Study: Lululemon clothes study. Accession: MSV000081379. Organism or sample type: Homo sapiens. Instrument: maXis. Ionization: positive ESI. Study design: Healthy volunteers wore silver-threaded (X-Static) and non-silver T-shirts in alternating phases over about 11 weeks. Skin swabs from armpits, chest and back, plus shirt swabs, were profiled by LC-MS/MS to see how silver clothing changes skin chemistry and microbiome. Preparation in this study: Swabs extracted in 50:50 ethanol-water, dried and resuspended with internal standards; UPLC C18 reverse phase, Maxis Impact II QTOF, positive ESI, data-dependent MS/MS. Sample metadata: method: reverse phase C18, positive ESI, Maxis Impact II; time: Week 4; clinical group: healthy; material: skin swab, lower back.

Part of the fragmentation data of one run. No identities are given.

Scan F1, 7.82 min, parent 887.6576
MINOR, below 20%:
887.670 670.816 571.234 485.348 405.334 366.290 365.305 349.261 348.269 347.296 347.244 309.229 307.211 291.217 289.270 251.201 233.173 191.188 191.164 189.148 175.163 173.119 172.996 159.138 135.102 117.111 117.091 101.098
MAJOR, above 20% of base peak:
289.239 249.203 232.200 231.190 175.133 174.159 173.152 115.112

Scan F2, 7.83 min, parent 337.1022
MINOR, below 20%:
335.219 192.084 191.001 190.899 163.112
MAJOR, above 20% of base peak:
337.106

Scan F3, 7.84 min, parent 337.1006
MINOR, below 20%:
335.183 335.135 276.878 260.223 232.967
MAJOR, above 20% of base peak:
337.103

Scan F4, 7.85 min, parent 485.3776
MINOR, below 20%:
483.366 481.754 469.360 460.164 446.721 438.334 418.773 406.359 394.117 339.198 282.835 273.176 195.133
MAJOR, above 20% of base peak:
485.382 405.359 387.711

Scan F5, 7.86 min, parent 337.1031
MINOR, below 20%:
335.318 335.216 335.154 320.861 301.241 300.184 296.136 277.266 267.945 193.024
MAJOR, above 20% of base peak:
337.106

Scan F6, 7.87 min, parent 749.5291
MINOR, below 20%:
747.551 747.453 746.261 745.489 729.562 713.264 712.918 712.738 699.371 693.076 682.432 677.468 632.982 619.383 596.886 497.254 471.247 451.338 448.664 435.300 427.343 406.979 403.243 367.180 352.190 337.978 274.890 246.096 233.183 209.019 197.124 177.963 173.153 170.122
MAJOR, above 20% of base peak:
749.535 629.455

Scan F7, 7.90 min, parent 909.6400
MINOR, below 20%:
907.630 907.571 907.253 906.677 905.592 859.258 835.577 829.062 819.508 802.884 780.182 741.518 711.408 690.519 679.537 679.469 636.564 615.685 612.300 597.353 571.406 569.309 546.659 515.324 513.373 513.175 504.693 464.355 421.336 416.864 415.284 343.137 340.751 322.271 190.988
MAJOR, above 20% of base peak:
909.648

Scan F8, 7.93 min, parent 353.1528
MAJOR, above 20% of base peak:
351.220 351.196 349.303 333.216 332.293 331.309 314.302 306.890 275.828 173.119 115.967 113.082 97.049 83.090

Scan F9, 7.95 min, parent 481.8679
MINOR, below 20%:
465.358 447.279 445.302 429.284 427.302 424.316 387.284 348.283 347.275 307.246 291.221 273.167 272.188 243.176 233.174 217.178 215.155 214.162 175.158 174.153 159.131 157.067 139.075 135.102 116.115 101.096 99.082 99.038 91.887 81.031 80.890
MAJOR, above 20% of base peak:
231.192 175.134 173.153 117.091 115.111

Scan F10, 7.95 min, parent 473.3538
MINOR, below 20%:
473.353 419.245 405.804 383.291 367.271 349.256 309.203 307.109 294.222 292.224 286.816 284.813 281.131 276.029 242.016 239.158 231.191 206.939 192.835 174.165 173.164 116.104 99.080
MAJOR, above 20% of base peak:
471.365 427.304 407.338 291.214 235.184 233.172 191.009 180.980 175.131 157.119 117.091 115.115 101.100

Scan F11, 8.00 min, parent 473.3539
MINOR, below 20%:
463.921 435.378 433.742 425.721 419.225 413.252 408.300 407.296 383.330 367.278 363.168 349.252 308.112 307.106 292.217 251.046 249.163 234.132 231.191 231.155 174.150 157.117 119.095 118.091 116.117 115.096 100.088 99.078
MAJOR, above 20% of base peak:
471.364 233.171 175.132 173.156 117.091 115.113 115.078 101.097

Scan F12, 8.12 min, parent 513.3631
MINOR, below 20%:
487.321 466.354 445.327 443.290 429.286 371.239 369.270 349.289 331.247 313.214 309.229 307.245 297.218 251.194 249.209 231.153 214.153 185.139 176.142 174.217 174.156 173.128 157.165 157.115 135.135 133.085 101.099 81.031 77.061
MAJOR, above 20% of base peak:
233.177 231.195 175.133 173.154 117.091 115.113

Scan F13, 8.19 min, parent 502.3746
MINOR, below 20%:
500.403 499.399 349.256 335.200 309.235 293.237 292.218 291.245 289.243 235.175 234.176 233.225 231.158 193.143 177.143 176.135 175.055 173.179 171.099 135.103 118.096 117.156 116.114 116.076 115.143 101.096 97.096 97.065
MAJOR, above 20% of base peak:
291.216 233.175 231.195 175.134 173.153 117.091 115.111 115.076

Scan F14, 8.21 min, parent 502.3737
MINOR, below 20%:
502.370 500.396 499.433 499.389 497.652 405.299 349.265 349.254 313.286 291.221 254.920 235.135 234.173 231.171 215.170 191.133 176.140 174.150 173.069 162.900 159.133 135.100 118.092 117.070 115.145 115.082 102.096 101.092 99.080 97.098
MAJOR, above 20% of base peak:
233.177 231.193 175.131 173.152 117.091 115.111

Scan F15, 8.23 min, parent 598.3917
MAJOR, above 20% of base peak:
596.413 592.419 562.713 525.350 505.327 503.289 467.325 459.800 458.788 447.320 447.293 425.311 377.218 349.270 324.944 320.176 302.163 291.213 243.164 235.160 233.176 221.147 215.159 211.155 186.125 175.134 157.164 157.121 157.102 141.173 134.090 117.090 115.077 108.087 99.080 76.078

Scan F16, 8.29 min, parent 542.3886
MINOR, below 20%:
540.396 528.664 429.282 405.322 311.212 270.221 232.202 217.150 214.155 194.155 191.164 186.123 175.105 133.087 115.151 87.041 76.937
MAJOR, above 20% of base peak:
407.305 372.241 371.240 347.273 307.251 255.156 249.202 233.175 231.201 215.165 176.131 175.132 173.153 117.090 115.112 115.075 101.096 99.082 81.032

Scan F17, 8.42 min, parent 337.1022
MINOR, below 20%:
319.221 277.192 209.111 204.059 191.188 168.065 165.142 156.068 153.134 142.126
MAJOR, above 20% of base peak:
337.104

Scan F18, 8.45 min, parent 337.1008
MAJOR, above 20% of base peak:
337.103 97.100

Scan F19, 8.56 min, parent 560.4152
MINOR, below 20%:
557.431 425.310 407.308 349.257 309.232 292.221 291.211 290.729 289.233 251.154 234.172 231.193 231.158 176.146 176.124 174.155 159.141 158.122 157.122 136.025 121.097 118.016 117.117 117.027 116.117 101.096 99.081 87.043 83.085 77.058
MAJOR, above 20% of base peak:
233.174 175.133 173.154 117.092 115.112 115.075

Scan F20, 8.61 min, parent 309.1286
MINOR, below 20%:
307.333 306.862 239.091 227.746 213.779 211.164
MAJOR, above 20% of base peak:
309.131

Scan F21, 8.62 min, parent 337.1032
MINOR, below 20%:
335.226 320.807 295.293 278.161 252.835 209.904 186.101
MAJOR, above 20% of base peak:
337.105

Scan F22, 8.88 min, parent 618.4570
MINOR, below 20%:
611.141 563.386 525.363 425.305 407.298 350.258 349.273 332.253 326.881 320.119 291.216 251.182 251.157 246.989 234.170 232.196 231.197 177.140 174.158 157.124 135.097 133.086 118.102 117.133 117.115 116.077 115.074 101.098 99.081 98.105 87.046
MAJOR, above 20% of base peak:
233.174 175.133 173.154 117.091 115.111

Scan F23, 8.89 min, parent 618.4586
MINOR, below 20%:
541.405 438.766 407.306 367.265 350.260 349.254 293.231 292.218 234.178 231.157 212.148 203.166 191.164 174.157 173.120 166.126 159.137 145.084 135.098 134.069 121.105 118.094 117.117 115.140 108.085 101.097 99.079
MAJOR, above 20% of base peak:
291.216 233.173 231.195 176.136 175.132 173.153 117.091 115.112 115.076

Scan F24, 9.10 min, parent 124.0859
MINOR, below 20%:
124.053 123.918 123.097
MAJOR, above 20% of base peak:
124.088 124.037

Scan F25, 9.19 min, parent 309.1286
MINOR, below 20%:
291.157 207.158
MAJOR, above 20% of base peak:
309.133

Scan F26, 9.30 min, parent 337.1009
MINOR, below 20%:
335.212 308.903 184.897
MAJOR, above 20% of base peak:
337.103

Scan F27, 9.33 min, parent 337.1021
MINOR, below 20%:
319.282 153.830
MAJOR, above 20% of base peak:
337.105 171.110

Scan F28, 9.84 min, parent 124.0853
MINOR, below 20%:
83.056
MAJOR, above 20% of base peak:
124.088

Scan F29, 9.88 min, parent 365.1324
MINOR, below 20%:
363.335 363.206 309.179 306.130 298.856 226.948 198.864 184.897
MAJOR, above 20% of base peak:
365.136 307.148 298.137 243.093 231.107 158.967 90.977

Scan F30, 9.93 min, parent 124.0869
MINOR, below 20%:
124.107 124.049 124.029 123.965 123.097
MAJOR, above 20% of base peak:
124.086

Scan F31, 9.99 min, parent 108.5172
MINOR, below 20%:
100.032 97.948 78.998
MAJOR, above 20% of base peak:
107.013 106.031 106.012 98.015 97.008 96.010 89.964 89.947 88.003 81.935 76.932

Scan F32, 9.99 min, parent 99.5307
MAJOR, above 20% of base peak:
98.008 97.953 97.010 92.944 88.023 88.003 74.938
